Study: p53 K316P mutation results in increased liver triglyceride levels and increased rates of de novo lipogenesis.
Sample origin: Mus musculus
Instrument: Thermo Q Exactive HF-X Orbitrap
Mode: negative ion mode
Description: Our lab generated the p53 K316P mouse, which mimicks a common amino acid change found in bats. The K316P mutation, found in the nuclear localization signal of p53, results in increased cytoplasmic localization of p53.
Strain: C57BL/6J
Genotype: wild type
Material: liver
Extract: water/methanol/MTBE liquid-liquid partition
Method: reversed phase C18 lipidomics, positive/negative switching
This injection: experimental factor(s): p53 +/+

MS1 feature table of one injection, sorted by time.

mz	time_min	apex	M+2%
601.0314	14.28	1.2e5	-
333.1361	14.28	1.1e5	-
443.0136	14.28	1.1e5	-
393.0170	14.28	1.0e5	-
442.9948	14.28	9.8e4	-
1229.8355	14.28	8.4e4	-
388.9860	14.28	8.2e4	-
1009.8713	14.30	5.7e5	-
928.8360	14.30	3.9e5	-
902.8198	14.30	2.9e5	-
248.9606	14.30	2.3e5	-
1086.8815	14.30	1.6e5	-
549.5631	14.30	1.6e5	-
401.0041	14.30	1.3e5	-
587.0147	14.30	1.3e5	-
1495.9648	14.30	1.3e5	-
398.9882	14.30	1.2e5	-
427.0199	14.30	1.2e5	-
425.0045	14.30	1.1e5	-
437.0041	14.30	1.1e5	-
605.6246	14.30	1.1e5	-
345.0158	14.30	1.1e5	-
354.9819	14.30	1.0e5	-
292.9840	14.30	9.7e4	-
457.0293	14.30	9.1e4	-
507.0271	14.30	7.3e4	-
433.0106	14.33	1.5e5	-
307.0001	14.33	1.5e5	-
348.9911	14.33	1.2e5	-
384.9915	14.33	1.1e5	-
491.0333	14.33	1.1e5	-
328.9844	14.33	1.0e5	-
379.0008	14.35	1.7e5	-
363.0065	14.35	1.1e5	-
371.0144	14.35	1.1e5	-
453.0171	14.35	1.1e5	-
325.0092	14.35	1.1e5	-
480.9920	14.35	1.0e5	-
509.0243	14.35	9.7e4	-
316.9482	14.35	9.1e4	-
260.9966	14.35	8.9e4	-
493.0111	14.35	8.4e4	-
310.9935	14.35	7.6e4	-
336.9911	14.37	1.4e5	-
964.1374	14.37	1.4e5	-
466.9952	14.37	1.1e5	-
487.0015	14.37	1.1e5	-
282.9816	14.37	7.2e4	-
335.0138	14.37	7.2e4	-
901.7523	14.39	9.7e5	-
927.7679	14.39	6.1e5	-
235.9262	14.39	2.0e5	-
329.0035	14.39	1.1e5	-
406.9953	14.39	1.0e5	-
337.0096	14.39	9.8e4	-
793.0697	14.39	8.6e4	-
230.9871	14.39	6.6e4	-
701.4953	14.42	5.2e5	-
249.9783	14.42	2.0e5	-
953.7834	14.42	1.9e5	-
529.0310	14.42	1.0e5	-
377.0236	14.42	8.5e4	-
1405.0014	14.44	1.1e6	14
242.1762	14.44	6.4e5	-
1004.8677	14.44	6.0e5	-
862.5866	14.44	3.8e5	-
714.5036	14.44	3.6e5	-
723.4804	14.44	3.4e5	-
1109.9211	14.44	2.2e5	-
242.9866	14.44	1.8e5	-
728.0129	14.44	1.7e5	-
963.1341	14.44	1.7e5	-
278.9869	14.44	1.4e5	-
530.9880	14.44	1.2e5	-
447.0074	14.44	1.2e5	-
342.1127	14.44	1.0e5	-
283.2647	14.44	9.8e4	-
447.0272	14.44	9.5e4	-
438.9828	14.44	7.6e4	-
1431.0162	14.46	5.0e5	23
1083.9077	14.46	4.8e5	-
863.5234	14.46	4.7e5	-
898.6065	14.46	2.2e5	-
248.9959	14.46	1.5e5	-
382.9953	14.46	1.4e5	-
537.0176	14.46	1.3e5	-
475.0202	14.46	1.1e5	-
501.0171	14.46	1.1e5	-
1484.0518	14.46	9.5e4	-
229.0725	14.46	7.5e4	-
1799.1171	14.48	7.3e5	-
1457.0312	14.48	5.2e5	-
1508.0589	14.48	3.8e5	48
862.6320	14.48	3.0e5	-
1531.0473	14.48	1.4e5	-
567.0078	14.48	1.4e5	-
563.0341	14.48	1.2e5	-
214.9935	14.48	1.2e5	-
551.0339	14.48	1.2e5	-
397.0290	14.48	1.0e5	-
